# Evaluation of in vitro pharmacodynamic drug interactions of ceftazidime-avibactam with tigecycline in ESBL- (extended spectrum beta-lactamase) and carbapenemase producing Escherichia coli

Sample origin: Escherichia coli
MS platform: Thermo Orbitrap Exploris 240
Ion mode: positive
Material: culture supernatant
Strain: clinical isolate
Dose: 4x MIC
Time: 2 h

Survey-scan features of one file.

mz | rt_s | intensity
129.1021 | 722 | 1.8e6
130.0861 | 722 | 7.4e5
511.3346 | 722 | 6.3e5
375.2236 | 723 | 6.2e6
362.1555 | 723 | 5.1e6
150.0582 | 723 | 3.5e6
247.1785 | 723 | 3.3e6
84.0807 | 723 | 1.2e6
84.0791 | 723 | 1.1e6
84.0803 | 723 | 7.7e5
228.1705 | 723 | 7.6e5
61.5457 | 723 | 7.1e5
90.0548 | 724 | 3.5e6
120.0654 | 724 | 3.2e6
74.0599 | 724 | 1.1e6
479.2245 | 724 | 8.0e5
299.1000 | 725 | 5.7e6
86.0963 | 725 | 4.8e6
643.3399 | 725 | 1.7e6
423.2235 | 725 | 9.1e5
166.0861 | 726 | 5.7e6
259.0922 | 727 | 1.7e6
574.3189 | 727 | 6.0e5
226.0821 | 728 | 5.5e6
341.2181 | 728 | 1.4e6
182.0922 | 728 | 9.5e5
187.0712 | 728 | 8.1e5
180.0766 | 728 | 6.1e5
446.2606 | 729 | 1.1e6
303.2024 | 730 | 5.6e6
136.5893 | 730 | 1.1e6
72.0807 | 731 | 3.3e6
233.1493 | 731 | 7.0e5
316.1864 | 731 | 6.1e5
267.1087 | 731 | 5.9e5
404.2025 | 732 | 7.8e5
586.3187 | 732 | 6.7e5
558.2511 | 733 | 9.4e5
424.1824 | 733 | 8.6e5
425.2615 | 733 | 6.3e5
